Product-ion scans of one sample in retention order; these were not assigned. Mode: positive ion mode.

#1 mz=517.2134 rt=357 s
301.041 2
315.057 3
333.068 4
349.159 1
377.226 2
384.242 1
387.211 1
405.222 30
406.225 6
407.227 1
423.232 11
424.235 3
499.202 1
513.289 2
517.214 100

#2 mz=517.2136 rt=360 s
301.042 2
315.058 3
333.068 4
377.226 2
384.242 1
387.211 1
405.222 30
406.225 7
423.232 12
424.235 3
485.187 1
513.291 1
517.214 100

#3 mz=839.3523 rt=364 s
423.231 4
439.263 44
440.267 7
441.269 2
525.178 3
541.258 4
777.351 6
778.354 3
795.362 100
796.365 31
797.366 8
839.350 5

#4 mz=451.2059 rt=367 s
259.212 4
289.879 4
293.076 18
297.071 4
311.086 59
311.174 5
312.091 7
321.202 6
325.197 7
333.197 4
337.200 7
339.214 100
340.218 10
345.140 4
351.211 4
352.204 6
447.291 5
449.240 6

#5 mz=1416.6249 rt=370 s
662.222 29
663.224 9
698.379 7
719.242 100
720.245 24
721.242 10
790.278 74
791.281 26
792.278 14
976.357 29
977.360 15
978.357 7
1047.391 5
1162.423 11
1163.419 6
1231.406 13
1232.409 11
1416.623 68

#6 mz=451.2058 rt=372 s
291.228 7
293.076 21
294.079 3
294.234 3
297.069 9
311.086 58
312.091 8
321.202 6
325.200 4
333.200 4
335.216 18
339.213 100
340.218 13
351.210 4
422.282 3
436.270 3
447.288 4
448.290 4

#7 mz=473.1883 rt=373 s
272.230 4
284.199 3
298.245 7
301.042 10
313.208 1
315.057 8
333.068 26
333.201 4
334.074 2
340.215 3
356.251 3
361.195 39
362.198 9
379.206 56
380.209 10
381.211 3
471.318 2
473.187 100

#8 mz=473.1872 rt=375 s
298.246 2
301.043 5
312.090 1
315.058 6
319.053 2
333.068 20
333.202 3
334.072 3
340.217 2
356.251 1
361.195 33
362.199 8
363.200 2
379.206 53
380.210 10
381.213 2
473.187 100

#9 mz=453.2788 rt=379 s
291.227 2
293.076 1
297.070 1
311.086 3
321.201 1
335.216 5
336.220 1
339.213 6
340.218 1
353.226 11
354.231 1
453.279 100

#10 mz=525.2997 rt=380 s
311.085 1
325.195 7
326.198 2
339.213 1
425.248 10
426.251 3
523.282 1
525.299 100

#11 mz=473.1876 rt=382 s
287.025 1
301.042 7
315.058 3
319.052 6
333.068 20
333.201 4
334.071 2
339.214 1
340.216 2
361.196 32
362.199 6
363.201 1
375.208 2
379.206 49
380.209 8
381.212 1
473.187 100

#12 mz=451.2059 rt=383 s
249.219 16
267.230 11
268.234 6
277.214 4
279.061 5
291.226 8
293.076 12
295.225 13
297.071 18
311.086 32
312.091 5
321.201 6
335.216 15
339.214 85
340.216 16
353.227 100
354.230 17
447.290 5

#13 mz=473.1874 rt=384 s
287.027 1
301.042 6
302.043 1
315.056 5
319.053 7
333.068 21
333.200 3
334.071 2
340.216 2
361.195 40
362.198 8
363.202 1
375.208 2
379.206 53
380.209 12
381.213 1
473.187 100

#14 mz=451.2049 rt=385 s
249.219 14
250.221 6
267.230 9
279.059 13
293.076 11
295.227 7
296.227 6
297.070 22
298.074 6
311.087 57
312.092 14
321.203 6
335.217 14
339.214 100
340.217 11
353.226 80
354.230 8
447.286 7

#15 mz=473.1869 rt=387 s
259.124 1
287.027 2
301.041 8
305.134 1
315.055 5
319.052 9
333.068 20
333.201 3
334.070 2
334.203 1
361.195 30
362.199 5
363.202 1
375.205 2
379.205 54
380.209 9
381.213 1
473.187 100

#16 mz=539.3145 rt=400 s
282.210 1
339.211 5
340.213 1
423.178 1
439.262 10
440.265 1
537.296 2
539.314 100

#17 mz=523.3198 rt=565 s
252.872 2
266.255 2
320.859 3
321.856 2
365.262 10
366.263 3
381.297 5
382.300 9
403.277 4
404.280 3
413.184 1
463.299 56
464.302 20
465.303 3
474.821 2
520.346 2
521.337 2
523.320 100

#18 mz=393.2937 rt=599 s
253.889 3
281.169 8
282.175 4
318.111 3
322.250 7
323.154 5
323.254 4
326.191 3
327.004 4
390.249 18
391.187 3
391.252 3
393.293 100

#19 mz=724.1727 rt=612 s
273.184 46
380.242 49
389.245 70
409.262 82
438.283 81
438.785 44
447.288 100
448.291 38
467.303 81
467.804 47
496.327 62
496.826 30
505.330 37
525.344 29
563.370 35
621.413 65
679.453 69
680.456 31

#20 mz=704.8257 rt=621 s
351.220 40
362.923 65
371.238 36
380.244 59
389.247 100
409.264 80
438.283 69
438.788 46
447.287 97
467.304 94
467.808 39
496.325 67
505.330 86
525.347 64
554.366 48
563.371 50
621.413 76
679.453 86

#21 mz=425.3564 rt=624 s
283.101 1
310.217 1
337.271 1
357.142 1
383.066 1
421.324 1
422.331 1
422.374 4
423.256 1
423.286 1
423.340 1
423.377 2
425.356 100

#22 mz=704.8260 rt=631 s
362.921 51
380.242 54
389.247 69
409.263 78
409.763 51
438.283 64
438.785 56
447.289 100
467.303 94
467.806 43
496.323 67
496.827 33
505.329 52
525.347 43
525.850 31
563.372 35
621.411 59
679.452 92

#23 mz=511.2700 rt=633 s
406.305 7
417.169 4
470.244 100
471.247 31
472.243 43
473.245 7
488.254 39
489.258 10
490.253 13
491.256 4
498.251 15
499.251 4
500.248 4
507.323 12
508.328 5
509.450 9
511.269 13

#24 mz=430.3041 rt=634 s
260.945 1
309.276 1
311.291 4
359.219 7
360.222 2
394.249 1
426.361 2
427.214 1
427.250 1
427.271 1
427.299 2
427.335 3
428.185 1
428.251 1
428.297 1
428.329 1
430.304 100

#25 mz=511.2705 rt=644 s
406.307 6
417.167 4
470.244 100
471.247 31
472.243 39
473.245 8
488.254 29
489.257 8
490.253 11
491.256 4
498.250 13
499.254 3
500.248 4
507.325 6
508.326 2
511.269 11

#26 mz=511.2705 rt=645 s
406.307 6
417.169 4
470.244 100
471.247 33
472.243 41
473.245 13
488.254 34
489.256 9
490.253 13
491.256 3
498.250 14
499.251 5
500.246 7
507.325 10
508.328 5
509.450 2
511.270 12

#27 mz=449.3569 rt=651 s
337.233 3
383.075 1
415.225 1
445.276 2
445.312 6
445.362 1
446.281 2
446.312 5
446.373 2
447.289 38
447.337 3
449.356 100

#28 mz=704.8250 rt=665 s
351.221 36
362.923 53
380.243 63
389.246 48
409.262 81
409.764 27
438.283 66
438.784 53
447.289 57
467.304 100
496.326 52
496.827 43
505.328 43
525.344 46
525.846 26
563.369 51
621.411 40
679.452 40

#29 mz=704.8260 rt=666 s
273.184 40
362.923 100
380.242 50
380.744 30
389.247 47
409.263 64
409.764 40
430.909 70
438.282 80
438.785 30
447.288 44
467.305 60
467.806 29
496.326 52
505.331 37
525.345 39
563.372 44
679.450 32

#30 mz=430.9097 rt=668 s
272.137 2
309.277 3
311.291 7
365.208 3
427.299 4
428.333 3
429.284 3
429.314 100

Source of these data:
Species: Streptomyces sp. S29 and Botrytis cinerea
Instrument: Bruker maXis II
Preparation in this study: Sec-butanol extracts of ISP2 cultures, desferrioxamine-rich fractions, LC-MS on a Bruker maXis II.
Run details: treatment: co-culture with Botrytis cinerea; medium: ISP2
Data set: Lupine rhizosphere culture collection - Streptomyces sp. S29 coculture dataset
Repository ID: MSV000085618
